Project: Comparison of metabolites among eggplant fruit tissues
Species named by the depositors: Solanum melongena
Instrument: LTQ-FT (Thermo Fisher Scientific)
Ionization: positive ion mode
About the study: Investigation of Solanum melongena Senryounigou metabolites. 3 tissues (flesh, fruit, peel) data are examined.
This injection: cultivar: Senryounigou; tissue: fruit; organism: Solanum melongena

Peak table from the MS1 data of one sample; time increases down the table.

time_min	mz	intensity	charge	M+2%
48.05	370.258	1.0e3	-	-
48.05	1123.473	8.9e2	-	-
48.09	377.041	2.3e3	-	-
48.09	810.394	9.7e2	-	-
48.09	526.317	7.7e2	-	-
48.14	188.017	1.1e3	-	-
48.14	1120.693	9.2e2	-	-
48.14	569.816	6.4e2	-	-
48.18	740.544	3.1e3	-	-
48.18	740.486	3.0e3	-	-
48.18	1139.567	2.4e3	-	-
48.18	378.016	2.4e3	1	30
48.18	1123.760	2.2e3	-	-
48.18	740.469	1.9e3	-	-
48.18	872.554	1.4e3	-	-
48.18	701.512	1.3e3	-	-
48.18	382.029	1.2e3	-	-
48.18	380.023	1.2e3	-	-
48.18	756.554	1.1e3	-	-
48.18	1139.471	1.0e3	-	-
48.18	872.629	8.9e2	-	-
48.18	1125.560	8.3e2	-	-
48.22	378.038	3.1e3	-	-
48.22	1140.617	2.8e3	1	-
48.22	376.019	2.3e3	-	-
48.22	378.030	1.8e3	-	-
48.22	1103.672	1.1e3	-	-
48.22	1052.807	1.1e3	-	-
48.22	1118.860	9.1e2	-	-
48.22	189.015	7.8e2	-	-
48.22	742.475	7.3e2	-	-
48.22	1103.760	7.0e2	-	-
48.22	381.026	6.7e2	-	-
48.27	1142.660	2.9e3	-	-
48.27	740.448	2.2e3	-	-
48.27	609.268	1.7e3	-	-
48.27	309.998	1.4e3	-	-
48.27	626.279	1.1e3	-	-
48.27	610.260	1.1e3	-	-
48.27	607.264	1.1e3	-	-
48.27	1125.595	8.1e2	-	-
48.27	378.053	7.7e2	-	-
48.27	1141.748	6.8e2	-	-
48.27	872.502	5.1e2	-	-
48.27	609.188	4.8e2	-	-
48.31	1139.698	3.3e3	1	-
48.31	381.036	2.0e3	-	-
48.31	1125.714	1.9e3	-	-
48.31	551.854	1.4e3	-	-
48.31	370.253	1.0e3	-	-
48.31	470.357	9.2e2	-	-
48.31	561.840	8.5e2	-	-
48.31	1101.828	7.4e2	-	-
48.36	740.563	2.6e3	1	-
48.36	1123.592	1.7e3	-	-
48.36	376.053	1.0e3	-	-
48.36	810.962	9.6e2	-	-
48.36	778.576	8.8e2	-	-
48.36	236.179	8.8e2	-	-
48.40	236.184	2.5e3	-	-
48.45	308.001	1.5e3	-	-
48.45	304.641	1.1e3	-	-
48.45	1125.776	8.0e2	-	-
48.45	570.325	8.0e2	-	-
48.45	874.584	7.4e2	-	-
48.45	625.249	5.9e2	-	-
48.49	1123.296	5.4e2	-	-
48.54	743.488	1.4e3	-	-
48.54	392.288	1.1e3	-	-
48.54	1119.868	6.7e2	-	-
48.58	718.539	1.2e3	-	-
48.58	611.287	1.1e3	-	-
48.63	609.294	2.6e3	-	-
48.63	810.461	8.1e2	-	-
48.63	1121.733	7.5e2	-	-
48.63	810.351	6.4e2	-	-
48.68	1123.591	1.7e3	-	-
48.72	570.307	7.1e2	-	-
48.72	569.817	6.6e2	-	-
48.72	377.032	5.9e2	-	-
48.77	740.581	1.3e3	-	-
48.77	1140.524	8.8e2	-	-
48.81	1139.487	8.5e2	-	-
48.81	1123.867	6.3e2	-	-
48.81	562.321	6.0e2	-	-
48.86	702.214	1.6e3	-	-
48.86	871.530	1.3e3	-	-
48.90	607.292	2.3e3	-	-
48.90	1133.710	1.4e3	1	-
48.90	738.478	1.2e3	1	-
48.90	810.898	1.1e3	-	-
48.90	857.518	9.5e2	-	-
48.95	608.295	1.9e3	-	-
48.95	721.447	1.2e3	-	-
48.95	189.015	4.1e2	-	-
49.00	607.266	1.2e3	-	-
49.00	1118.649	1.1e3	-	-
49.00	570.828	8.7e2	-	-
49.00	188.017	6.7e2	-	-
49.00	1140.786	6.1e2	-	-
49.05	378.040	2.2e3	-	-
49.05	377.043	1.4e3	-	-
49.05	703.213	1.2e3	-	-
49.05	1120.697	1.2e3	-	-
49.05	188.018	7.5e2	-	-
49.09	1133.794	1.7e3	-	-
49.09	703.510	1.4e3	-	-
49.09	379.030	1.1e3	-	-
49.09	1133.614	6.7e2	-	-
49.14	721.502	8.9e2	-	-
49.14	1102.840	5.9e2	-	-
49.18	1123.589	1.7e3	-	-
49.18	1124.821	8.1e2	-	-
49.18	1102.642	7.7e2	-	-
49.23	872.606	1.1e3	-	-
49.23	1123.471	6.6e2	-	-
49.28	376.048	1.3e3	-	-
49.28	1123.782	1.2e3	-	-
49.28	701.512	1.1e3	-	-
49.28	681.450	8.5e2	-	-
49.28	379.020	6.4e2	-	-
49.28	778.581	5.6e2	-	-
49.28	378.006	5.3e2	-	-
49.32	810.394	8.5e2	-	-
49.32	559.342	7.7e2	-	-
49.32	377.033	6.9e2	-	-
49.37	1118.777	2.5e3	-	-
49.37	376.019	1.7e3	-	-
49.37	1118.598	9.6e2	-	-
49.37	741.569	9.0e2	-	-
49.37	1141.580	8.5e2	-	-
49.37	280.248	5.7e2	-	-
49.42	429.373	8.8e2	-	-
49.46	280.264	1.8e3	-	-
49.46	1101.827	9.4e2	-	-
49.46	728.524	9.0e2	-	-
49.46	378.050	8.7e2	-	-
49.51	1139.698	2.9e3	-	-
49.51	392.288	8.5e2	-	-
49.51	117.589	7.8e2	-	-
49.51	610.234	5.2e2	-	-
49.55	609.267	1.3e3	-	-
49.55	688.501	8.4e2	-	-
49.55	626.279	7.9e2	-	-
49.55	189.015	5.9e2	-	-
49.55	379.046	5.1e2	-	-
49.60	540.612	2.5e3	-	-
49.60	779.541	2.1e3	-	-
49.60	378.016	1.9e3	-	-
49.60	732.563	9.6e2	-	-
49.60	609.242	8.0e2	-	-
49.65	1123.432	7.3e2	-	-
49.65	550.828	6.8e2	-	-
49.65	610.308	5.7e2	-	-
49.69	377.041	2.1e3	-	-
49.69	721.518	1.1e3	-	-
49.74	540.951	1.2e3	-	-
49.74	1119.638	1.1e3	-	-
49.74	1124.785	9.6e2	-	-
49.74	871.498	8.5e2	-	-
49.74	1132.575	6.9e2	-	-
49.79	266.232	6.4e2	-	-
49.83	811.444	7.5e2	-	-
49.83	810.891	6.9e2	-	-
49.83	235.190	6.4e2	-	-
49.83	435.775	5.9e2	-	-
49.88	703.510	1.2e3	-	-
49.88	738.491	9.5e2	-	-
49.88	740.567	8.9e2	-	-
49.88	1133.619	7.8e2	-	-
49.93	742.529	1.3e3	-	-
49.93	1104.715	1.1e3	-	-
49.93	810.326	9.0e2	-	-
49.93	435.251	8.9e2	-	-
49.93	1119.554	7.2e2	-	-
49.93	1139.484	7.0e2	1	-
49.93	1103.756	6.1e2	-	-
49.93	1141.747	6.0e2	-	-
49.93	378.007	5.7e2	-	-
49.93	721.431	5.6e2	-	-
49.97	872.554	1.1e3	-	-
49.97	1139.783	1.0e3	-	-
49.97	1102.836	6.6e2	-	-
49.97	1132.566	6.5e2	-	-
49.97	721.338	5.1e2	-	-
50.02	309.998	9.7e2	-	-
50.02	721.460	7.6e2	-	-
50.02	625.250	5.2e2	-	-
50.07	721.501	1.2e3	-	-
50.07	570.306	7.8e2	-	-
50.07	810.349	7.7e2	-	-
50.07	722.463	6.0e2	-	-
50.11	380.023	1.3e3	-	-
50.11	726.506	1.2e3	-	-
50.11	1125.562	6.2e2	-	-
50.16	377.043	1.1e3	-	-
50.16	117.590	4.3e2	-	-
50.21	1118.646	1.2e3	-	-
50.21	1121.732	1.1e3	-	-
50.21	236.186	6.7e2	-	-
50.26	1102.618	8.0e2	-	-
50.26	378.050	7.5e2	-	-
50.26	1140.791	4.8e2	-	-
50.30	561.844	6.6e2	-	-
50.30	610.297	6.3e2	-	-
50.30	1141.747	5.3e2	-	-
50.35	1133.709	1.6e3	-	-
50.35	609.267	1.2e3	-	-
50.35	1125.515	8.2e2	-	-
50.35	1140.482	6.4e2	-	-
50.35	609.320	6.1e2	-	-
50.44	236.177	5.2e2	-	-
50.44	235.163	4.1e2	-	-
50.49	378.016	1.9e3	-	-
50.49	541.281	1.5e3	-	-
50.49	686.484	1.0e3	-	-
50.49	570.825	9.9e2	-	-
50.49	716.524	7.1e2	-	-
50.54	1132.655	1.0e3	-	-
50.54	1140.528	6.8e2	-	-
50.63	810.386	4.8e2	-	-
50.63	378.006	4.3e2	-	-
50.63	1103.759	4.1e2	-	-
50.68	236.185	2.0e3	-	-
50.77	722.484	3.0e3	1	-
50.77	1132.614	8.5e2	-	-
50.77	1118.600	6.7e2	-	-
50.82	510.355	9.7e2	-	-
50.82	1132.873	6.7e2	-	-
50.87	1133.654	9.9e2	-	-
50.91	562.321	8.5e2	-	-
50.91	744.491	8.3e2	-	-
50.96	378.015	1.8e3	-	-
50.96	551.854	1.3e3	-	-
50.96	1133.794	1.1e3	-	-
50.96	810.326	8.6e2	-	-
51.01	1146.756	1.2e3	-	-
51.01	610.233	9.6e2	-	-
51.05	569.806	1.1e3	-	-
51.05	1124.786	9.4e2	-	-
51.05	1119.651	9.2e2	-	-
51.05	722.434	8.2e2	-	-
51.05	626.280	8.1e2	-	-
51.10	1119.781	1.8e3	-	-
51.10	380.022	1.3e3	-	-
51.10	1139.524	1.0e3	-	-
51.10	391.271	5.9e2	-	-
51.15	1123.591	2.0e3	-	-
51.15	740.534	1.3e3	-	-
51.15	117.589	9.6e2	-	-
51.15	1132.568	7.2e2	-	-
51.15	378.007	6.9e2	-	-
51.15	189.015	6.6e2	-	-
51.19	391.284	2.3e3	-	-
51.19	609.266	1.4e3	-	-
51.19	872.554	1.2e3	-	-
51.19	1135.750	1.2e3	-	-
51.19	610.259	8.9e2	-	-
51.19	376.054	8.2e2	-	-
51.19	1123.428	7.7e2	-	-
51.19	377.033	7.0e2	-	-
51.19	721.428	4.9e2	-	-
51.24	1033.765	1.8e3	1	-
51.24	1140.570	1.7e3	1	-
51.24	716.523	1.7e3	-	-
51.24	1124.766	1.6e3	-	-
51.24	308.001	1.5e3	-	-
51.24	304.641	1.2e3	-	-
51.28	378.016	2.7e3	-	-
51.28	609.294	2.3e3	-	-
51.28	378.030	2.2e3	1	-
51.28	726.507	2.1e3	1	-
51.28	380.038	2.1e3	-	-
51.28	699.596	1.6e3	-	-
51.28	718.538	1.5e3	-	-
51.28	1081.612	1.5e3	-	-
51.28	1124.587	1.3e3	-	-
51.28	309.998	1.2e3	-	-
51.28	756.554	1.1e3	-	-
51.28	249.206	8.0e2	-	-
51.28	871.651	7.2e2	-	-
51.28	569.817	7.1e2	-	-
51.28	738.478	6.1e2	-	-
51.28	1125.514	5.6e2	-	-
51.33	540.612	3.2e3	-	-
51.33	1139.742	2.9e3	1	-
51.33	469.354	2.1e3	-	-
51.33	872.605	2.0e3	-	-
51.33	1101.578	1.4e3	1	-
51.33	188.017	1.4e3	-	-
51.33	1104.707	1.3e3	-	-
51.33	569.827	1.3e3	-	-
51.33	786.601	1.3e3	-	-
51.33	1119.824	1.1e3	-	-
51.33	435.788	1.0e3	-	-
51.33	1330.760	9.9e2	-	-
51.33	723.487	8.9e2	-	-
51.33	609.242	8.5e2	-	-
51.33	435.775	8.5e2	-	-
51.33	810.385	5.8e2	-	-
51.37	379.038	3.4e3	-	-
51.37	1139.699	3.2e3	-	-
51.37	376.019	2.7e3	-	-
51.37	1141.707	1.2e3	-	-
51.37	607.265	1.2e3	-	-
51.37	794.534	6.5e2	-	-
51.42	704.523	1.5e3	-	-
51.42	1132.793	1.2e3	-	-
51.47	777.551	1.5e3	-	-
51.47	745.502	1.1e3	-	-
51.47	778.497	1.1e3	-	-
51.47	378.053	7.6e2	-	-
51.47	810.349	6.8e2	2	-
51.47	611.288	6.5e2	-	-
51.47	610.308	6.3e2	-	-
51.51	1119.604	7.8e2	-	-
51.51	810.962	7.4e2	-	-
51.56	1102.644	1.1e3	-	-
51.56	608.273	8.7e2	-	-
51.56	738.531	5.9e2	-	-
51.61	1133.796	9.1e2	-	-
51.61	188.018	7.8e2	-	-
51.66	709.481	1.9e3	-	-
51.66	188.017	9.0e2	-	-
51.66	778.563	7.8e2	-	-
51.70	1118.863	1.1e3	-	-
51.70	1081.613	8.0e2	-	-
51.70	1119.556	6.9e2	-	-
51.70	1103.630	6.0e2	-	-
51.75	376.019	2.1e3	-	-
51.75	615.499	1.9e3	1	-
51.75	559.353	1.1e3	-	-
51.75	721.503	1.1e3	1	-
51.75	810.326	8.5e2	-	-
51.75	810.460	8.4e2	-	-
51.75	189.015	5.0e2	-	-
51.80	376.053	9.1e2	-	-
51.84	378.016	2.1e3	-	-
51.84	541.281	1.9e3	-	-
51.84	956.630	1.0e3	-	-
51.84	1141.750	8.8e2	-	-
51.89	569.852	5.7e2	-	-
51.89	189.011	3.9e2	-	-
51.93	117.589	7.0e2	-	-
51.93	609.320	4.7e2	-	-
51.98	235.177	3.2e3	1	-
51.98	716.568	1.9e3	-	-
51.98	810.394	9.9e2	-	-
51.98	1118.598	9.5e2	-	-
51.98	738.469	6.8e2	-	-
52.02	376.019	1.9e3	-	-
52.02	811.919	1.3e3	-	-
52.02	1146.755	9.3e2	-	-
52.02	710.484	7.8e2	-	-
52.07	872.554	1.9e3	-	-
52.07	1083.687	7.6e2	-	-
52.07	871.650	6.6e2	-	-
52.12	1120.756	1.5e3	-	-
52.12	380.023	1.4e3	-	-
52.12	1101.503	6.9e2	-	-
52.16	378.015	2.1e3	-	-
52.16	570.308	5.4e2	-	-
52.21	1118.776	2.5e3	-	-
52.21	1123.781	1.8e3	-	-
52.21	1101.609	1.5e3	1	-
52.21	871.453	1.1e3	-	-
52.21	872.501	8.3e2	-	-
52.25	378.039	3.1e3	-	-
52.25	1132.704	9.7e2	-	-
52.25	117.589	8.1e2	-	-
52.30	1118.630	1.4e3	-	-
52.30	1123.471	7.4e2	-	-
52.30	810.942	7.0e2	-	-
52.30	1125.520	6.9e2	-	-
52.30	377.028	6.3e2	-	-
52.34	1118.552	9.6e2	-	-
52.34	1141.559	5.6e2	-	-
52.39	1102.536	9.9e2	-	-
52.39	550.829	7.4e2	-	-
52.43	1119.822	1.6e3	-	-
52.43	1125.741	1.5e3	-	-
52.43	1124.781	1.5e3	-	-
52.43	1102.792	1.4e3	-	-
52.43	1104.709	1.2e3	-	-
52.43	1123.859	1.1e3	-	-
52.43	1119.636	9.1e2	-	-
52.43	1125.628	7.0e2	-	-
52.47	1123.594	2.2e3	-	-
52.47	435.774	1.2e3	-	-
52.47	435.788	1.1e3	-	-
52.47	1101.828	1.1e3	1	-
52.47	189.015	7.6e2	-	-
52.47	380.012	6.2e2	-	-
52.47	379.032	5.9e2	-	-
52.52	810.349	6.0e2	-	-
52.56	1125.714	1.6e3	-	-
52.56	436.276	1.1e3	-	-
52.56	1121.731	1.0e3	-	-
52.56	188.013	7.6e2	-	-
52.56	376.058	6.8e2	-	-
